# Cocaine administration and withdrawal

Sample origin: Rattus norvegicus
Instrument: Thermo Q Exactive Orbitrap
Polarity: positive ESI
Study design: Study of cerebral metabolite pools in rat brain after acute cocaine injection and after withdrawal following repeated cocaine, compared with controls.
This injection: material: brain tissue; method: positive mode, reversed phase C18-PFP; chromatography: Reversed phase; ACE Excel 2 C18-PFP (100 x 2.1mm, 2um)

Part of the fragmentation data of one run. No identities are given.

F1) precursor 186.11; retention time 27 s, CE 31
170.11 76
169.07 100
168.22 52
167.05 75
158.16 9
157.08 22
153.06 5
151.18 18
150.17 3
149.15 7
144.07 3
142.88 13
141.17 2
140.19 9
139.19 14
138.18 4
126.07 5
125.19 5
123.12 22
120.00 11
111.14 6
110.11 48
109.25 3
104.21 7
97.21 2
95.10 8
77.13 6

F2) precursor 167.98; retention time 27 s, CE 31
158.71 4
151.16 44
150.06 100
149.07 71
141.13 3
140.09 33
139.09 38
138.01 2
137.15 4
136.11 3
135.00 6
132.22 4
131.17 5
126.15 4
125.18 15
124.05 5
123.22 15
122.16 22
121.09 47
112.17 3
111.28 6
109.16 7
108.20 3
107.21 15
105.20 5
97.20 4
96.16 2
95.12 4
81.15 3
71.25 2

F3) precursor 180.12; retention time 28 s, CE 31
165.18 3
164.20 4
163.10 100
162.14 35
161.30 14
153.10 2
152.17 19
151.10 10
147.08 2
145.06 4
144.33 2
138.15 15
137.15 4
135.10 14
134.16 55
133.08 40
132.18 6
123.18 2
105.14 6

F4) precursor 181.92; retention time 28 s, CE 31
165.06 3
164.07 20
163.25 13
162.06 4
154.10 11
153.16 4
138.16 9
136.21 6
135.12 42
134.16 100
133.15 48
123.09 3

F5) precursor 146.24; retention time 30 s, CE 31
136.79 6
129.16 100
128.08 4
127.07 11
112.12 14
86.14 5
85.12 23
75.13 25
72.13 49
58.20 3

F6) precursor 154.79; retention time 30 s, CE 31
145.72 14
138.17 3
137.18 100
136.01 79
127.14 17
126.12 14
123.09 6
122.12 4
119.20 3
113.11 9
112.19 6
111.25 7
110.19 14
109.11 48
108.12 12
99.24 6
98.54 4
97.29 8
96.13 3
95.16 18
94.09 6
93.07 18
85.20 3
83.21 2
81.32 3
71.14 3

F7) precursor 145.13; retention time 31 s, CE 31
136.70 8
129.20 2
127.06 56
103.18 5
99.11 4
86.13 7
85.13 100

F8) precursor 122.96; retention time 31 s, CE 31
123.15 14
114.64 12
113.64 6
106.15 4
105.09 70
104.14 7
100.23 4
96.18 2
95.10 54
94.14 15
93.31 7
92.32 3
81.14 100
79.13 23
67.19 15
57.17 19

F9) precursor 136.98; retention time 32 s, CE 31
137.11 3
128.27 8
127.66 7
119.10 53
118.07 100
117.28 11
115.39 2
112.68 5
110.20 3
109.11 37
108.07 24
106.87 6
104.13 4
101.18 4
100.14 8
97.06 3
96.21 2
95.20 39
94.19 4
93.09 21
91.12 9
90.21 5
81.22 23
72.93 3
57.31 3

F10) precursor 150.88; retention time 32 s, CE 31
132.93 100
123.12 6
109.11 8
107.10 12

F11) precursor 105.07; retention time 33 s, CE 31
87.15 100

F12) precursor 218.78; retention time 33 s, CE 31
218.78 6
200.83 100
